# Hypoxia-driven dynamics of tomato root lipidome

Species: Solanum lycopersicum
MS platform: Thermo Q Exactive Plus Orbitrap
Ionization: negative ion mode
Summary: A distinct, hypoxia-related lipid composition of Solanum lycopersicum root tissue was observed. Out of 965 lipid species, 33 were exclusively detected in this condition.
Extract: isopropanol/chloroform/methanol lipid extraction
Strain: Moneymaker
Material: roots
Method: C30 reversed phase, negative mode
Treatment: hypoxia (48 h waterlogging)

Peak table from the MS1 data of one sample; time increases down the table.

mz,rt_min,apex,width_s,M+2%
248.9737,37.60,5.7e4,126,-
112.9883,37.76,3.5e5,637,-
112.9725,37.87,7.4e4,18,-
553.2052,37.90,1.3e5,297,-
103.0386,37.92,2.4e5,164,-
497.2523,37.95,6.8e4,230,-
384.9355,38.01,5.6e5,389,-
145.0859,38.01,1.6e5,853,-
173.1175,38.01,7.4e4,42,-
112.9443,38.03,2.4e5,29,-
113.0232,38.06,3.0e5,10,-
112.9730,38.09,8.7e4,18,-
163.0027,38.09,6.1e4,125,-
139.0389,38.09,5.7e4,29,-
112.9807,38.11,3.7e5,45,-
112.9976,38.17,8.1e4,36,-
112.9457,38.19,2.4e5,13,-
552.2024,38.33,7.0e5,354,-
100.9322,38.33,4.7e5,154,-
113.0234,38.33,3.2e5,16,-
112.9440,38.33,2.0e5,8,-
293.0492,38.33,7.0e4,11,-
249.9781,38.36,4.2e5,497,-
597.1890,38.36,2.1e5,366,-
598.1913,38.36,1.4e5,78,-
168.0293,38.36,8.4e4,6,-
154.0135,38.36,8.4e4,10,-
306.9192,38.36,8.3e4,6,-
229.9369,38.36,7.2e4,11,-
230.9313,38.38,6.0e5,11,-
238.9320,38.38,5.0e5,11,-
128.9583,38.38,4.9e5,24,-
204.9398,38.38,4.6e5,187,-
232.9297,38.38,4.5e5,10,-
202.9391,38.38,3.1e5,199,-
198.9411,38.38,3.1e5,123,-
201.9402,38.38,2.8e5,263,-
114.9885,38.38,2.6e5,501,-
206.9419,38.38,2.2e5,10,-
203.9404,38.38,2.1e5,122,-
200.9395,38.38,1.9e5,92,-
303.9137,38.38,1.3e5,6,-
583.1370,38.38,1.1e5,8,-
371.9010,38.38,1.0e5,8,-
102.9553,38.38,9.6e4,276,-
235.9308,38.41,3.3e5,8,-
100.9245,38.41,3.2e5,5,-
264.9346,38.41,3.2e5,6,-
332.9221,38.41,3.0e5,5,-
452.9229,38.41,2.3e5,5,-
127.0364,38.41,1.4e5,10,-
520.9101,38.41,1.4e5,45,-
196.9464,38.41,1.3e5,5,-
157.0107,38.41,9.7e4,8,-
130.9564,38.41,8.0e4,6,-
142.9950,38.41,7.0e4,8,-
117.9177,38.44,5.2e5,5,-
195.9915,38.44,2.9e5,8,-
260.9163,38.44,2.5e5,10,-
125.9276,38.44,2.5e5,5,-
149.9357,38.44,2.4e5,5,-
113.0235,38.44,2.1e5,16,-
262.9118,38.44,9.8e4,10,-
164.9465,38.44,9.5e4,5,-
173.8950,38.44,9.5e4,8,-
329.9017,38.44,7.8e4,8,-
144.9147,38.44,7.2e4,53,-
157.8999,38.46,4.7e5,6,-
146.9207,38.46,3.3e5,24,-
280.8984,38.46,2.8e5,6,-
118.9351,38.46,2.8e5,16,-
117.9236,38.46,2.3e5,6,-
176.9124,38.46,1.8e5,19,-
116.9306,38.46,1.5e5,30,-
116.9683,38.46,1.5e5,14,-
226.9625,38.46,1.4e5,8,-
294.9507,38.46,1.2e5,11,-
159.9819,38.46,1.1e5,18,-
115.9405,38.46,9.5e4,16,-
116.9333,38.46,7.8e4,6,-
296.8928,38.46,7.0e4,6,-
228.9054,38.49,6.0e5,14,-
312.8363,38.49,5.6e5,6,-
274.8959,38.49,5.4e5,18,-
131.9144,38.49,4.4e5,68,-
242.9056,38.49,3.3e5,13,-
118.9314,38.49,2.0e5,11,-
328.8102,38.49,1.9e5,6,-
116.9315,38.49,1.9e5,42,-
261.9141,38.49,1.5e5,19,-
160.9780,38.49,1.4e5,11,-
115.8796,38.49,1.2e5,18,-
243.9059,38.49,1.1e5,11,-
161.9176,38.49,1.1e5,21,-
116.8869,38.49,9.5e4,18,-
115.9132,38.49,7.8e4,5,-
144.8666,38.49,7.0e4,46,-
158.9229,38.49,6.0e4,8,-
119.0336,38.49,6.0e4,84,-
187.8880,38.52,5.8e5,16,-
188.8870,38.52,5.7e5,23,-
184.8890,38.52,5.3e5,16,-
160.8917,38.52,4.1e5,26,-
159.8928,38.52,3.6e5,29,-
186.8872,38.52,3.2e5,16,-
332.8551,38.52,3.0e5,16,-
236.0826,38.52,2.7e5,18,-
161.8930,38.52,2.5e5,16,-
164.8945,38.52,2.3e5,27,-
158.8921,38.52,2.0e5,31,-
115.9152,38.52,1.9e5,16,-
146.8974,38.52,1.1e5,11,-
287.8661,38.52,9.8e4,6,-
242.8232,38.52,8.7e4,10,-
193.0274,38.52,8.4e4,18,-
288.8649,38.52,8.3e4,5,-
143.8979,38.52,8.3e4,11,-
178.8875,38.52,8.2e4,29,-
192.8820,38.52,7.9e4,13,-
176.8868,38.52,6.1e4,24,-
334.8548,38.55,6.3e5,16,-
333.8560,38.55,6.3e5,14,-
162.8924,38.55,5.8e5,35,-
330.8570,38.55,4.8e5,13,-
335.8562,38.55,4.3e5,13,-
293.1761,38.55,3.8e5,13,-
156.8938,38.55,3.6e5,37,-
192.8897,38.55,3.1e5,14,-
189.8882,38.55,3.0e5,19,-
246.8236,38.55,1.8e5,14,-
235.0847,38.55,1.7e5,24,-
202.8569,38.55,1.5e5,18,-
187.9411,38.55,1.4e5,32,-
244.8229,38.55,1.4e5,14,-
240.8250,38.55,1.3e5,11,-
144.9271,38.55,1.2e5,73,-
161.8846,38.55,1.2e5,18,-
116.8851,38.55,1.1e5,16,-
196.8782,38.55,9.8e4,27,-
245.8241,38.55,9.7e4,11,-
237.0803,38.55,8.1e4,14,-
144.8967,38.55,7.9e4,19,-
351.9071,38.55,7.9e4,21,-
209.8493,38.55,7.2e4,21,-
307.8809,38.55,7.2e4,10,-
390.8706,38.55,7.0e4,29,-
248.8258,38.55,6.5e4,10,-
172.0970,38.55,6.1e4,30,-
191.8830,38.55,6.0e4,22,-
193.8787,38.55,5.9e4,29,-
229.9055,38.55,5.6e4,13,-
186.1128,38.57,3.1e5,35,-
228.8535,38.57,2.7e5,22,-
115.9148,38.57,2.3e5,11,-
115.9600,38.57,1.7e5,22,-
150.8885,38.57,1.4e5,18,-
243.8240,38.57,1.3e5,13,-
212.8491,38.57,1.1e5,22,-
144.9790,38.57,9.0e4,34,-
210.8481,38.57,8.3e4,8,-
194.8826,38.57,8.3e4,35,-
119.9334,38.57,8.2e4,10,-
155.8859,38.57,7.8e4,14,-
295.0065,38.57,7.8e4,29,-
222.0304,38.57,7.7e4,11,-
206.8503,38.57,7.5e4,11,-
140.8987,38.57,7.4e4,19,-
142.9794,38.57,6.6e4,11,-
336.9128,38.57,6.5e4,24,-
208.8483,38.57,6.4e4,11,-
158.8850,38.57,5.9e4,27,-
100.9286,38.57,5.8e4,19,-
115.9261,38.57,5.5e4,67,-
147.9201,38.60,4.8e5,38,-
417.8759,38.60,4.0e5,22,19
299.7764,38.60,8.7e4,18,-
234.8197,38.60,7.8e4,21,-
415.8814,38.60,7.7e4,24,-
300.7843,38.60,7.2e4,21,-
260.8436,38.60,7.1e4,16,-
130.9277,38.62,4.5e5,37,-
134.9205,38.62,2.2e5,10,-
144.9282,38.62,1.3e5,90,-
159.8838,38.62,7.4e4,26,-
229.8537,38.62,6.8e4,21,-
362.8757,38.65,1.5e5,40,-
358.8262,38.65,6.7e4,22,-
217.8535,38.70,2.8e5,26,-
115.9152,38.73,2.1e5,42,-
214.8588,38.73,1.3e5,29,-
144.9163,38.73,1.2e5,54,-
193.9307,38.84,8.1e4,35,-
146.9221,38.92,6.4e5,34,-
144.8646,38.97,8.2e4,68,-
206.8827,39.00,9.9e4,90,-
100.9246,39.02,4.6e5,14,-
199.8825,39.08,7.1e4,50,-
204.8820,39.08,7.0e4,46,-
203.8832,39.11,6.1e4,65,-
178.9482,39.13,6.5e4,77,-
112.9978,39.16,8.0e4,49,-
111.0074,39.16,5.6e4,10,-
147.9201,39.18,4.8e5,11,-
193.9308,39.27,9.6e4,19,-
147.9201,39.32,5.0e5,8,-
115.9149,39.32,1.7e5,6,-
146.9222,39.39,7.0e5,28,-
150.0008,39.39,9.7e4,41,-
144.9169,39.49,1.2e5,71,-
115.8795,39.49,1.1e5,11,-
189.9307,39.52,1.2e5,62,-
115.9605,39.55,1.3e5,14,-
144.9799,39.55,7.9e4,17,-
134.9206,39.57,2.4e5,58,-
116.8866,39.57,5.9e4,18,-
116.9694,39.57,5.8e4,22,-
100.9246,39.60,4.8e5,16,-
130.9278,39.60,4.2e5,49,-
115.9609,39.63,1.3e5,5,-
115.9151,39.68,1.7e5,26,-
115.8783,39.68,1.4e5,21,-
115.9155,39.79,1.9e5,32,-
144.9167,39.84,1.3e5,38,-
100.9245,39.89,5.0e5,13,-
115.8793,39.89,1.3e5,13,-
116.8866,39.92,6.4e4,8,-
115.9152,40.07,1.9e5,56,-
112.9978,40.07,7.5e4,27,-
176.9124,40.07,7.1e4,20,-
112.9801,40.07,5.8e4,44,-
115.9597,40.10,1.5e5,22,-
132.8990,40.10,1.1e5,21,-
137.8906,40.10,7.1e4,8,-
158.9675,40.10,5.6e4,36,-
144.9165,40.23,1.2e5,42,-
146.9221,40.25,6.8e5,24,-
100.9246,40.25,5.1e5,17,-
134.9206,40.28,2.5e5,39,-
112.9978,40.30,8.3e4,17,-
144.8665,40.30,7.8e4,24,-
112.9806,40.38,6.5e4,46,-
100.9245,40.40,4.9e5,6,-
134.9206,40.40,2.3e5,20,-
115.8788,40.48,1.4e5,11,-
115.9153,40.53,1.9e5,32,-
201.1126,40.59,1.6e5,8,-
319.8171,40.59,9.3e4,5,-
294.1795,40.59,6.1e4,11,-
112.9802,40.61,7.3e4,21,-
146.9220,40.64,5.3e5,14,-
144.9171,40.72,1.3e5,49,-
100.9245,40.74,4.7e5,12,-
112.9978,40.74,7.7e4,13,-
321.8144,40.77,6.9e4,5,-
150.8885,40.77,6.8e4,30,-
146.9220,40.80,5.8e5,12,-
115.9601,40.85,1.4e5,15,-
